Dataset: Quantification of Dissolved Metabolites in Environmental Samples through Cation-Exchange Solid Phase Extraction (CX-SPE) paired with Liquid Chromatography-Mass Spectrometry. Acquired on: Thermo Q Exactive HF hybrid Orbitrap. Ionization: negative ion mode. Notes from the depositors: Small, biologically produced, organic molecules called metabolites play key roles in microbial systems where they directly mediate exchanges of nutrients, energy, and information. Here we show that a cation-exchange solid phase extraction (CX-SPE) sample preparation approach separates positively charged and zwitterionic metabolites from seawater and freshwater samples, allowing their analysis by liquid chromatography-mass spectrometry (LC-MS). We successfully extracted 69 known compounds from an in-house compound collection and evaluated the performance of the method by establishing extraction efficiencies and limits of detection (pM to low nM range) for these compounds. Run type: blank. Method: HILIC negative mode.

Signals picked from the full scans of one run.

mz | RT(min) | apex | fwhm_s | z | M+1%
122.024 | 3.71 | 1.2e5 | 42 | - | -
127.075 | 3.71 | 6.6e4 | 10 | - | -
242.013 | 3.71 | 3.7e4 | 15 | - | -
78.973 | 3.73 | 6.0e4 | 38 | - | -
199.062 | 3.73 | 5.3e4 | 22 | - | -
114.067 | 3.73 | 4.2e4 | 6 | - | -
228.932 | 3.73 | 3.6e4 | 81 | - | -
155.071 | 3.74 | 1.6e5 | 6 | - | -
154.062 | 3.74 | 4.9e4 | 7 | - | -
138.066 | 3.76 | 2.3e5 | 11 | - | -
123.067 | 3.76 | 1.7e5 | 12 | - | -
109.051 | 3.76 | 9.8e4 | 9 | - | -
146.046 | 3.76 | 5.7e4 | 15 | - | -
227.425 | 3.76 | 4.9e4 | 8 | - | -
157.011 | 3.76 | 4.4e4 | 25 | - | -
83.043 | 3.76 | 4.3e4 | 8 | - | -
66.009 | 3.77 | 2.7e5 | 19 | - | -
144.056 | 3.77 | 2.4e5 | 18 | - | -
177.078 | 3.77 | 2.2e5 | 23 | - | -
162.067 | 3.77 | 2.2e5 | 24 | - | -
172.062 | 3.77 | 2.1e5 | 24 | - | -
135.067 | 3.77 | 2.0e5 | 15 | - | -
108.056 | 3.77 | 1.9e5 | 11 | - | -
162.078 | 3.77 | 1.9e5 | 11 | - | -
198.078 | 3.77 | 1.9e5 | 18 | - | -
67.029 | 3.77 | 1.6e5 | 11 | - | -
97.040 | 3.77 | 1.6e5 | 11 | - | -
134.071 | 3.77 | 1.5e5 | 11 | - | -
201.023 | 3.77 | 1.4e5 | 9 | - | -
161.083 | 3.77 | 1.4e5 | 17 | - | -
202.073 | 3.77 | 1.2e5 | 10 | - | -
160.062 | 3.77 | 9.4e4 | 19 | - | -
199.073 | 3.77 | 9.2e4 | 19 | - | -
134.059 | 3.77 | 8.2e4 | 11 | - | -
110.043 | 3.77 | 6.7e4 | 6 | - | -
137.046 | 3.77 | 6.3e4 | 15 | - | -
176.057 | 3.77 | 6.1e4 | 8 | - | -
149.083 | 3.77 | 5.8e4 | 28 | - | -
187.073 | 3.77 | 5.6e4 | 13 | - | -
76.003 | 3.77 | 4.7e4 | 9 | - | -
